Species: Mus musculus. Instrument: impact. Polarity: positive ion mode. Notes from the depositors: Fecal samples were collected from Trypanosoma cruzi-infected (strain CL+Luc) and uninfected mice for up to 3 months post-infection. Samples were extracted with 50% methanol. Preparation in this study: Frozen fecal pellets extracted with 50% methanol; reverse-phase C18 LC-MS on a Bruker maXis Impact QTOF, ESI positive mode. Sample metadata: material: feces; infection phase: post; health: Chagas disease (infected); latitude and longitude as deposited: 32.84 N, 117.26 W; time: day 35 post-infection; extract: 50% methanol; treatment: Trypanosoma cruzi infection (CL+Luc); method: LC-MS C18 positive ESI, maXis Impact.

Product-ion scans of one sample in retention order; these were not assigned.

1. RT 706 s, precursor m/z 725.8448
70-100%: 725.8340. 10-30%: 706.1509, 706.4892. 0-10%: 117.0970, 157.1083, 157.1247, 175.1369, 371.2449, 380.2506, 389.2532, 409.2697, 438.2878, 438.7884, 447.2950, 467.3122, 467.8159, 496.3334, 496.8291, 505.3341, 525.3524, 525.8540, 554.3758, 554.8792, 563.3810, 621.4195, 679.4606, 706.8178, 707.1579.

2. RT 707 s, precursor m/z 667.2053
70-100%: 667.1962. 0-10%: 99.0869, 115.0814, 133.0912, 175.1361, 366.2299, 388.2438, 446.2932, 453.2973, 460.3037, 463.2933, 475.3095, 475.8048, 482.3197, 483.3099, 504.3277, 519.3334, 526.3378, 533.3491, 540.3631, 541.3606, 548.3538, 548.8607, 555.3649, 562.3702, 599.4006, 620.4119, 663.6933.

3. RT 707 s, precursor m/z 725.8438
70-100%: 409.2703, 438.2912, 447.2935, 467.3103, 496.3333, 505.3347, 679.4568, 706.1505, 706.4844. 30-70%: 117.0966, 175.1370, 186.1288, 380.2518, 389.2514, 409.7690, 438.7921, 496.8337, 525.3531, 525.8524, 554.3738, 563.3772, 621.4197, 706.8190, 707.1563. 10-30%: 87.0511, 157.1254, 467.8150, 583.3920.

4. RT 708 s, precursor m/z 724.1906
70-100%: 438.2903, 447.2939, 467.3132. 30-70%: 117.0964, 175.1376, 380.2478, 389.2512, 409.2721, 409.7723, 438.7929, 467.8138, 496.3316, 496.8304, 505.3358, 525.3535, 554.3749, 563.3763, 583.3923, 621.4156, 679.4601, 706.1490, 706.4903, 720.8267, 721.1616, 721.4938, 721.8267. 10-30%: 186.1277, 351.2267.

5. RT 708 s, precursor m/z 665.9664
70-100%: 117.0975, 446.2864, 663.4412. 30-70%: 99.0856, 133.0911, 226.9559, 359.2246, 381.2403, 388.2446, 403.2543, 417.2653, 424.2721, 425.2623, 453.2983, 460.3036, 475.3045, 483.3096, 518.3409, 533.3511, 548.3585, 555.3608, 563.3705, 577.3740, 591.3889, 613.4001, 620.4141, 637.4140, 663.6833.

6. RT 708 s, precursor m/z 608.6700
70-100%: 608.6613. 0-10%: 133.0895, 175.1395, 233.1772, 388.2431, 409.2654, 409.7680, 439.2799, 467.3054, 489.3255, 496.3365, 507.3157, 525.3310, 547.8589, 563.3780, 604.7864, 605.3871, 606.3983.

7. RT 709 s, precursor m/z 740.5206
70-100%: 740.5112. 0-10%: 117.0967, 175.1374, 373.2408, 375.2384, 380.2494, 389.2563, 402.2628, 409.2717, 431.2817, 433.2809, 438.2914, 447.2943, 460.3072, 467.3108, 489.3210, 496.3337, 505.3373, 518.3469, 547.3682, 547.8665, 549.3629, 563.3762, 621.4187, 665.4481, 679.4584, 723.4886, 737.5034.

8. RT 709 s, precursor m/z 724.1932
70-100%: 117.0963, 409.2700, 438.2911, 447.2941, 467.3120, 496.3318, 505.3388, 679.4643. 30-70%: 175.1379, 186.1278, 233.1795, 351.2304, 380.2497, 389.2552, 409.7738, 438.7957, 467.8157, 496.8373, 525.3586, 525.8560, 554.3743, 554.8738, 563.3809, 621.4203, 706.1523, 706.4899, 721.1604, 721.4973.

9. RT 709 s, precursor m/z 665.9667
70-100%: 117.0965, 226.9546, 446.2906, 475.3063, 504.3299, 511.3391, 663.4420. 30-70%: 388.2495, 389.2587, 409.2700, 424.2742, 438.2875, 460.3090, 482.3178, 490.3151, 512.3299, 519.3359, 526.3497, 533.3484, 569.3681, 569.8822, 570.3742, 591.3918, 620.4093, 621.4178, 635.4205, 663.6869, 663.9456.

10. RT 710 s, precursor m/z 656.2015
70-100%: 656.1921. 0-10%: 374.2317, 381.2382, 395.2619, 410.2578, 419.2615, 424.2780, 439.2821, 453.3000, 475.3112, 475.8095, 482.3108, 496.3273, 497.3267, 504.3292, 511.3392, 519.3351, 526.3461, 540.8574, 555.3647, 562.3707, 569.3806, 584.3839, 584.8912, 598.3984, 620.4025, 652.6829, 652.9398.

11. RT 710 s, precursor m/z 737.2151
70-100%: 431.2838, 438.2917, 460.3077, 467.3118, 489.3227, 547.3682. 30-70%: 117.0961, 157.1271, 175.1373, 375.2387, 380.2508, 389.2517, 402.2614, 409.2716, 433.2780, 447.2990, 489.8292, 491.3221, 496.3323, 505.3350, 518.3425, 525.3539, 549.3624, 563.3799, 621.4232, 665.4443, 679.4604, 723.4832.

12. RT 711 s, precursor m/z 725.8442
70-100%: 725.8349. 0-10%: 99.0865, 117.0967, 175.1373, 313.2013, 351.2302, 371.2434, 380.2502, 389.2538, 409.2699, 409.7724, 438.2914, 438.7905, 447.2964, 467.3118, 467.8145, 496.3326, 496.8352, 505.3361, 525.3544, 525.8550, 554.3775, 554.8782, 563.3757, 583.3978, 621.4177, 622.4207, 679.4604.

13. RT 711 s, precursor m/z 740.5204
70-100%: 740.5102. 0-10%: 117.0961, 175.1381, 373.2389, 380.2495, 389.2545, 402.2617, 409.2693, 431.2841, 433.2805, 438.2906, 447.2937, 460.3031, 467.3132, 489.3256, 489.8242, 491.3232, 496.3330, 505.3337, 518.3456, 525.3525, 547.3648, 607.4073, 621.4203, 665.4443, 679.4615, 723.4820, 737.5064.

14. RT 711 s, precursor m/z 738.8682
70-100%: 117.0962, 409.2712, 431.2837, 433.2809, 438.2908, 447.2973, 460.3034, 467.3112, 489.3246, 496.3308, 518.3445, 736.7444. 30-70%: 157.1270, 175.1378, 186.1301, 373.2413, 380.2510, 402.2636, 505.3379, 525.3534, 547.3652, 563.3790, 621.4222, 665.4450, 679.4639, 723.4905, 736.4867, 736.9915.

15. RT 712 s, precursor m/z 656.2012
70-100%: 656.1923. 0-10%: 117.0958, 395.2557, 402.2606, 403.2544, 410.2605, 417.2646, 424.2758, 432.2748, 446.2921, 453.2984, 460.3042, 468.2989, 468.7982, 475.3142, 482.3113, 497.3233, 519.3425, 526.8519, 540.3530, 540.8594, 555.3574, 562.3707, 562.8737, 576.3887, 577.3830, 591.4036, 651.4334.

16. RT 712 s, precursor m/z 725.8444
70-100%: 725.8338. 0-10%: 99.0861, 117.0965, 175.1379, 186.1290, 313.2026, 331.2124, 351.2289, 380.2493, 389.2527, 409.2698, 409.7721, 438.2902, 438.7920, 447.2938, 467.3116, 467.8133, 496.3318, 496.8339, 505.3357, 525.3531, 525.8538, 554.3747, 554.8760, 563.3769, 583.8986, 621.4177, 679.4609.

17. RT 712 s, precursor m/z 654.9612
70-100%: 366.2341, 461.2968, 468.2992, 526.3394, 540.3569, 652.4346. 30-70%: 117.0954, 175.1373, 389.2501, 417.7658, 439.2824, 446.2897, 453.2943, 453.7944, 475.3095, 496.3289, 511.3352, 519.8328, 533.3475, 562.3694, 569.3887, 606.3945, 621.4166, 627.9210, 637.4103, 651.4337, 652.6909, 652.9357.

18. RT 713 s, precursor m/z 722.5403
70-100%: 409.2709, 438.2910, 447.2945, 467.3110, 496.3318. 30-70%: 117.0963, 175.1371, 186.1288, 351.2280, 380.2485, 389.2528, 409.7718, 438.7922, 467.8140, 496.8311, 505.3366, 525.3517, 525.8548, 554.3748, 563.3769, 583.3934, 621.4185, 679.4604. 10-30%: 233.1784, 313.2022, 554.8766, 612.4143, 680.4639.

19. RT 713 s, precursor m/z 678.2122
70-100%: 678.2030. 0-10%: 115.0795, 117.0936, 157.1288, 177.1157, 351.2323, 389.2515, 402.2606, 409.2634, 409.7706, 433.2679, 438.2935, 438.7893, 447.2922, 467.3101, 475.3105, 491.3314, 496.3273, 505.3340, 525.3502, 525.8529, 526.3534, 549.3464, 554.3758, 563.3816, 612.9228, 669.4098, 675.4526.

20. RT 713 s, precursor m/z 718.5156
70-100%: 117.0961, 175.1378, 409.2713, 438.2879, 447.2975, 467.3138, 505.3364. 30-70%: 115.0805, 157.1082, 157.1269, 186.1286, 233.1778, 313.2023, 371.2431, 380.2480, 389.2527, 438.7937, 467.8136, 496.3302, 496.8335, 525.3572, 554.3753, 563.3764, 621.4192, 679.4576, 714.9799, 715.2308. 10-30%: 583.3963.

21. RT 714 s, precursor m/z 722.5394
70-100%: 409.2711, 438.2918, 447.2946, 467.3115, 679.4611. 30-70%: 117.0965, 175.1375, 186.1288, 380.2504, 389.2520, 409.7721, 438.7927, 467.8155, 496.3326, 496.8363, 505.3368, 525.3549, 525.8551, 554.3745, 563.3783, 621.4210. 10-30%: 233.1786, 351.2281, 371.2433, 380.7498, 554.8762, 583.3953, 680.4661.

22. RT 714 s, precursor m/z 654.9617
70-100%: 117.0958, 389.2389, 395.2516, 431.2817, 438.2926, 439.2786, 446.2926, 453.2943, 467.3050, 482.3151, 482.8210, 489.3244, 496.8352, 511.3426, 519.3385, 525.3505, 526.3542, 547.3631, 563.3805, 569.3691, 577.3790, 621.4125, 651.4338, 652.4291. 30-70%: 424.7815, 460.8018, 490.8230, 497.8260.

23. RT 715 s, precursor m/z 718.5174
70-100%: 117.0965, 409.2704, 438.2905, 447.2953, 467.3129. 30-70%: 157.1099, 175.1366, 351.2285, 380.2487, 389.2535, 438.7916, 467.8127, 496.3326, 496.8333, 505.3343, 525.3522, 554.3737, 563.3770, 621.4203, 679.4612, 714.9809, 715.2313. 10-30%: 99.0857, 186.1297, 233.1788, 409.7716, 525.8516, 715.4837.

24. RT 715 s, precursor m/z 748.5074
70-100%: 725.4993, 725.8351. 30-70%: 726.1715, 726.5042. 10-30%: 726.8356. 0-10%: 727.1696, 744.8424, 745.1708, 745.5043, 745.8339.

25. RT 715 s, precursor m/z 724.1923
70-100%: 409.2700, 438.2910, 447.2950, 467.3120, 496.3329, 525.3527, 621.4199, 679.4611. 30-70%: 117.0965, 175.1377, 186.1288, 380.2484, 389.2542, 438.7910, 467.8132, 496.8323, 505.3373, 525.8541, 554.3734, 563.3785. 10-30%: 157.1280, 313.2028, 351.2280, 371.2434, 409.7723, 554.8760, 583.3959, 680.4675.

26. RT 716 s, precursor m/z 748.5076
70-100%: 725.4984, 725.8340. 30-70%: 726.1698, 726.5040. 10-30%: 726.8328. 0-10%: 744.8364, 745.1797, 745.5126.

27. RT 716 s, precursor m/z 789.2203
70-100%: 789.2092. 0-10%: 99.0858, 117.0972, 157.1286, 380.2518, 388.2456, 389.2566, 409.2769, 417.2661, 438.2881, 446.2883, 447.2928, 467.3147, 475.3111, 496.3340, 525.3521, 533.3539, 562.3771, 620.4136, 621.4145, 725.5070, 725.8292, 726.1748, 737.5055, 740.1779, 740.5150, 740.8447, 753.5021.

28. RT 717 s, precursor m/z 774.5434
70-100%: 774.5341. 10-30%: 725.5008, 725.8378. 0-10%: 117.0965, 175.1371, 186.1297, 395.2568, 409.2706, 409.7746, 419.2645, 424.2749, 438.2925, 447.2978, 453.2943, 467.3141, 482.3145, 496.3336, 505.3340, 511.3393, 540.3619, 554.3702, 563.3820, 569.3809, 621.4190, 679.4606, 726.1689, 726.5109, 737.4998.

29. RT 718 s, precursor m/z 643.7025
70-100%: 640.4082, 640.9179. 30-70%: 87.0501, 373.2375, 389.2538, 395.7608, 402.2584, 431.2863, 446.2911, 447.2924, 467.3168, 489.3210, 490.3131, 490.8129, 497.3259, 511.3406, 519.3358, 526.8350, 540.3560, 547.3618, 562.3688, 569.3818, 599.3893, 605.4094, 641.3309, 641.4286, 641.6802, 641.9297.

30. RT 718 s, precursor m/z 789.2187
70-100%: 789.2101. 0-10%: 117.0966, 175.1388, 380.2495, 388.2462, 409.2699, 438.2933, 446.2953, 446.7899, 447.2943, 463.2914, 467.3154, 475.3050, 496.3305, 496.8335, 504.3311, 504.8400, 505.3387, 533.3501, 554.3806, 579.3770, 621.4301, 679.4754, 695.4567, 725.4974, 725.8347, 737.5003, 740.5076.

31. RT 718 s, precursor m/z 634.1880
70-100%: 226.9558. 30-70%: 158.9698, 424.2747, 453.2917, 482.3214, 630.6810, 631.4084, 632.4264. 10-30%: 108.0933, 117.0946, 175.1379, 337.2132, 374.7283, 377.2208, 432.2866, 439.2785, 446.2822, 460.3038, 467.3209, 489.8375, 490.3138, 511.3438, 533.3550, 533.8592, 540.3547, 547.3719, 630.4224, 631.6817.

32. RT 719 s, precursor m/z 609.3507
70-100%: 609.3426. 0-10%: 588.3789, 591.3814, 606.3925, 607.3264, 607.3826.

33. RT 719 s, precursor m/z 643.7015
70-100%: 175.1391, 424.2719, 432.2769, 438.2935, 467.3140, 640.4135, 640.9147, 641.4188. 30-70%: 89.0660, 99.0860, 133.0917, 395.2484, 402.2625, 409.2668, 431.2855, 454.2833, 460.3047, 482.8152, 496.3268, 511.3346, 512.3385, 518.3484, 525.3569, 526.3513, 570.3696, 577.3736, 606.3992, 641.6810.

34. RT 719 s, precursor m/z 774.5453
70-100%: 774.5338. 0-10%: 99.0867, 117.0953, 175.1401, 395.2582, 409.2683, 424.2778, 438.2902, 447.2935, 453.2962, 467.3155, 482.3174, 482.8229, 496.3363, 496.8390, 505.3383, 511.3401, 511.8444, 540.3618, 621.4234, 651.4357, 679.4646, 725.4963, 725.8322, 726.1729, 726.5001, 737.4982, 767.5175.

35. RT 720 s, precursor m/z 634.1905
70-100%: 226.9544, 631.4030. 30-70%: 90.9823, 117.0943, 158.9704, 380.2530, 388.2517, 409.2726, 438.2877, 453.2908, 482.3183, 562.3704, 591.3970, 605.4193, 620.4081, 631.1770, 632.4213. 10-30%: 389.2541, 395.7569, 433.2768, 438.7880, 489.3154, 505.3379, 511.3336, 511.8397, 540.3508, 569.3756, 621.4128.

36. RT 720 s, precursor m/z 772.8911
70-100%: 725.4990, 725.8350, 726.1702. 30-70%: 117.0965, 157.1268, 424.2750, 467.3149, 482.3188, 505.3339, 511.3387, 540.3605, 737.5030. 10-30%: 108.0917, 366.2350, 389.2587, 409.2682, 409.7705, 419.2643, 438.2899, 447.2938, 453.2944, 467.8163, 496.3370, 496.8365, 569.3868, 621.4179, 726.5062, 767.5119.

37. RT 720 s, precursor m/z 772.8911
70-100%: 725.5059, 725.8394. 30-70%: 117.0966, 175.1378, 380.2480, 409.2715, 438.2912, 447.2945, 453.2960, 467.3131, 482.3161, 496.3317, 511.3397, 540.3560, 563.3842, 569.3828, 679.4605, 709.4682, 726.1693, 767.5123. 10-30%: 115.0815, 419.2625, 424.2758, 453.8009, 511.8386, 651.4284, 726.4993, 737.5060.

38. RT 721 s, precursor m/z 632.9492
70-100%: 117.0966, 158.9677, 226.9550, 631.4067. 30-70%: 345.2110, 375.2340, 377.2237, 395.2497, 403.2558, 424.2784, 438.2939, 446.2914, 447.2917, 453.2986, 467.3154, 482.3130, 487.3308, 489.3244, 490.8220, 496.3307, 504.3329, 519.3439, 540.3588, 555.3685, 593.3813, 598.3960, 606.4053, 621.4161.

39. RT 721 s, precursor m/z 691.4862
70-100%: 689.2087. 30-70%: 89.0657, 117.0971, 175.1377, 233.1805, 410.2621, 475.3112, 519.3313, 555.3602, 563.3711, 599.3927, 606.8948, 613.4077, 628.4109, 635.4285, 679.4556, 688.9584, 689.4568, 689.7211. 10-30%: 374.2279, 432.2676, 439.2784, 489.8267, 497.8190, 533.3618, 577.8759, 688.4363, 689.9676.

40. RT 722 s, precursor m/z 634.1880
70-100%: 226.9559, 631.4039. 30-70%: 117.0954, 158.9697, 371.2490, 380.2532, 389.2538, 409.2699, 431.2867, 432.2746, 433.2740, 438.2834, 446.2846, 447.2968, 460.2981, 467.3107, 482.3283, 489.3289, 496.3384, 504.3360, 518.3472, 519.3383, 540.3604, 576.8889, 598.3995, 609.3881, 612.9213, 632.4095.

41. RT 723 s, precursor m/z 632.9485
70-100%: 226.9556, 631.4113. 30-70%: 133.0899, 158.9673, 175.1415, 377.2167, 389.2584, 402.2592, 424.2740, 424.7786, 431.2812, 438.2927, 446.2891, 447.2960, 453.2959, 460.3047, 467.3081, 468.2999, 496.3348, 505.3371, 511.3364, 518.3398, 525.3519, 533.3464, 540.3591, 554.3752, 577.3787, 577.8792.

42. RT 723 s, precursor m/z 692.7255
70-100%: 692.7161. 0-10%: 99.0851, 226.9550, 389.2437, 410.2590, 439.2819, 446.2854, 447.2809, 461.2930, 467.3147, 475.3078, 489.3274, 497.3281, 505.3296, 511.3375, 519.3314, 526.3472, 533.3480, 533.8536, 534.3447, 540.3566, 613.4069, 656.1941, 657.9411, 671.4510, 681.4540, 689.2086, 689.4553.

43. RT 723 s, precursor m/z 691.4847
70-100%: 475.3069, 504.3297, 688.9639, 689.4545. 30-70%: 89.0669, 115.0817, 117.0964, 133.0908, 216.9291, 226.9566, 380.2449, 395.2498, 439.2803, 461.2913, 482.3211, 496.3344, 497.3261, 518.3345, 526.3470, 540.3619, 541.3482, 584.3826, 591.3874, 598.3906, 623.3997, 656.4451, 671.4470, 689.2048.

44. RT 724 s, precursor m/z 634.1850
70-100%: 634.1779. 0-10%: 117.0966, 158.9681, 175.1368, 226.9533, 380.2509, 409.2697, 424.2764, 431.2765, 438.2921, 447.2936, 461.2938, 467.3097, 489.3195, 490.3139, 496.3302, 511.3369, 518.3383, 519.3407, 525.3454, 547.3644, 554.3723, 554.8760, 577.3776, 583.3948, 583.9000, 606.4009, 631.4056.

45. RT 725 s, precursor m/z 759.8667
70-100%: 759.8577. 0-10%: 99.0857, 117.0959, 157.1273, 373.2381, 380.2505, 402.2611, 409.2710, 431.2834, 433.2807, 438.2920, 460.3063, 460.8058, 467.3152, 489.3234, 489.8340, 496.3351, 505.3366, 518.3430, 525.3547, 547.3683, 547.8686, 549.3605, 576.3849, 607.4084, 621.4211, 679.4673, 737.4993.

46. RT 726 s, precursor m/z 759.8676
70-100%: 759.8581. 0-10%: 117.0971, 373.2408, 375.2363, 380.2484, 389.2525, 402.2591, 409.2697, 431.2870, 433.2807, 438.2923, 438.7947, 447.2946, 460.2999, 467.3119, 489.3223, 489.8275, 496.3312, 496.8354, 518.3471, 525.3514, 547.3640, 563.3730, 576.3868, 607.4019, 665.4508, 679.4587, 737.5024.

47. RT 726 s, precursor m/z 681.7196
70-100%: 410.2616, 446.2846, 511.3358, 548.3522, 591.3973, 678.4489, 678.7007, 679.4615. 30-70%: 99.0861, 175.1366, 359.2260, 439.2753, 461.2995, 468.2986, 475.3032, 490.3156, 512.3380, 526.3445, 548.8561, 562.3716, 569.3822, 570.3725, 579.3675, 599.3901, 606.3990, 667.4250, 678.2014, 678.9398.

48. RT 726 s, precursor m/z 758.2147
70-100%: 175.1389, 389.2549, 431.2801, 467.3128, 489.3261, 679.4607. 30-70%: 117.0969, 157.1276, 186.1274, 233.1817, 380.7476, 402.2613, 409.2677, 438.2909, 447.2945, 460.2976, 489.8235, 496.3315, 496.8359, 518.3400, 525.3477, 554.3693, 563.3793, 607.4017, 621.4197, 665.4464, 723.4898, 737.4984.

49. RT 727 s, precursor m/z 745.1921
70-100%: 725.8351. 30-70%: 117.0957, 380.2499, 409.2718, 447.2948, 467.3127, 496.3308, 496.8324, 525.3515, 725.4961, 726.1636, 737.5002. 10-30%: 99.0865, 175.1367, 186.1285, 389.2552, 409.7690, 438.2888, 467.8158, 505.3348, 525.8586, 554.3725, 563.3744, 583.3948, 621.4181, 679.4576, 726.5023, 738.4980.

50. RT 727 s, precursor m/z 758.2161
70-100%: 117.0960, 438.2887, 460.3053. 30-70%: 99.0854, 157.1277, 175.1374, 186.1282, 380.2490, 389.2536, 402.2623, 409.2708, 409.7695, 431.2787, 433.2775, 467.3124, 489.3212, 491.3204, 496.3352, 505.3363, 518.3462, 525.3518, 547.3646, 554.3740, 563.3772, 607.4050, 665.4418, 679.4609, 723.4849.

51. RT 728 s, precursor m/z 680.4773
70-100%: 677.4059. 30-70%: 99.0868, 115.0811, 117.0959, 151.0880, 165.1076, 175.1377, 374.2323, 409.2578, 410.2622, 417.2650, 432.2761, 447.2897, 475.3117, 482.3202, 490.3224, 505.3271, 526.3448, 526.8428, 540.3564, 541.3462, 562.3675, 577.3773, 598.9022, 628.4084, 677.9566, 678.2099, 678.4511.
